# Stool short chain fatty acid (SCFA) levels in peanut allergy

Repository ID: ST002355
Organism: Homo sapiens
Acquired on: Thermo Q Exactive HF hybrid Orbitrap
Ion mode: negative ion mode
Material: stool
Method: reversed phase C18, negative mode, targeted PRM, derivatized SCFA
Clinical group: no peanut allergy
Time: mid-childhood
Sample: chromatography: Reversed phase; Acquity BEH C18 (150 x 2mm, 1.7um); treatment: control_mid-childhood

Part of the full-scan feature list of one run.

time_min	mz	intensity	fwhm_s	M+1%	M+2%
6.38	358.862	4.6e3	2	-	-
6.39	167.071	4.9e3	2	-	-
6.39	225.062	4.8e3	3	-	-
6.39	348.860	4.8e3	16	-	-
6.39	435.895	4.6e3	3	-	-
6.39	180.812	7.2e3	11	-	-
6.39	489.872	6.8e3	59	-	-
6.39	237.956	5.1e3	6	-	-
6.40	414.891	8.0e3	61	-	-
6.40	237.908	5.9e3	25	-	-
6.40	166.014	5.9e3	3	-	-
6.40	199.097	5.3e3	11	-	-
6.40	492.807	5.1e3	5	-	-
6.40	158.892	5.8e3	9	-	-
6.40	308.913	4.6e3	3	-	-
6.41	199.899	9.5e3	3	-	-
6.41	382.912	4.7e3	15	-	-
6.42	160.915	5.1e3	4	-	-
6.42	334.881	5.9e3	27	-	-
6.43	423.844	5.2e3	3	-	-
6.43	166.014	6.4e3	2	-	-
6.43	172.867	5.2e3	4	-	-
6.43	360.046	4.9e3	2	-	-
6.44	389.892	8.6e3	65	-	-
6.44	198.922	5.7e3	20	-	-
6.44	263.890	4.8e3	10	-	-
6.44	292.058	1.9e4	3	-	-
6.44	332.933	6.1e3	4	-	-
6.44	318.875	4.6e3	5	-	-
6.45	199.899	1.1e4	1	-	-
6.45	283.947	7.0e3	31	-	-
6.45	196.944	4.9e3	5	-	-
6.45	193.932	4.8e3	3	-	-
6.45	363.876	4.7e3	12	-	-
6.45	288.915	5.8e3	3	-	-
6.45	222.906	5.5e3	15	-	-
6.45	275.114	5.4e3	8	-	-
6.45	239.935	4.9e3	5	-	-
6.45	199.097	4.8e3	3	-	-
6.46	300.986	5.2e3	2	-	-
6.46	312.928	4.6e3	4	-	-
6.46	344.980	4.5e3	4	-	-
6.46	295.906	4.9e3	6	-	-
6.47	166.014	5.4e3	2	-	-
6.47	169.086	4.6e3	10	-	-
6.47	182.921	1.6e4	4	-	-
6.47	199.899	1.0e4	2	-	-
6.47	327.059	9.2e3	3	-	-
6.47	360.954	6.3e3	3	-	-
6.48	322.105	5.7e3	3	-	-
6.48	168.905	5.1e3	3	-	-
6.48	226.901	4.8e3	8	-	-
6.48	362.952	4.8e3	2	-	-
6.48	237.956	4.6e3	7	-	-
6.48	303.110	6.1e3	2	-	-
6.48	267.887	5.6e3	9	-	-
6.49	174.998	1.9e4	2	-	-
6.49	235.992	1.0e4	2	-	-
6.50	181.017	7.1e3	2	-	-
6.50	369.922	5.4e3	6	-	-
6.50	283.930	5.3e3	28	-	-
6.50	164.895	4.6e3	8	-	-
6.51	174.914	2.4e4	7	-	-
6.51	182.921	1.8e4	11	-	-
6.51	199.899	9.9e3	3	-	-
6.51	183.913	5.5e3	7	-	-
6.51	377.845	5.0e3	8	-	-
6.51	239.123	5.0e3	9	-	-
6.51	235.861	1.2e4	6	-	-
6.51	180.929	1.2e4	7	-	-
6.51	303.932	6.4e3	7	-	-
6.51	154.928	6.0e3	34	-	-
6.51	284.932	5.7e3	8	-	-
6.51	216.937	5.7e3	21	-	-
6.51	411.882	5.0e3	3	-	-
6.51	199.921	4.6e3	7	-	-
6.51	161.893	4.5e3	5	-	-
6.51	171.019	8.5e3	29	-	-
6.52	300.920	4.6e3	9	-	-
6.52	162.838	7.3e3	29	-	-
6.52	421.843	5.9e3	13	-	-
6.52	276.980	5.2e3	14	-	-
6.52	160.915	4.9e3	4	-	-
6.53	266.079	2.0e4	4	-	-
6.53	327.898	8.3e3	63	-	-
6.53	180.812	7.9e3	19	-	-
6.53	166.014	6.7e3	2	-	-
6.53	295.882	6.3e3	12	-	-
6.53	354.896	5.7e3	7	-	-
6.53	240.925	5.4e3	3	-	-
6.53	356.925	5.0e3	9	-	-
6.53	277.915	1.3e4	64	-	-
6.53	182.900	9.2e3	17	-	-
6.53	207.984	5.9e3	10	-	-
6.53	482.878	5.1e3	9	-	-
6.53	167.071	4.8e3	3	-	-
6.54	291.110	1.4e4	3	-	-
6.54	186.934	6.4e3	19	-	-
6.54	235.963	6.3e3	8	-	-
6.54	276.923	5.7e3	2	-	-
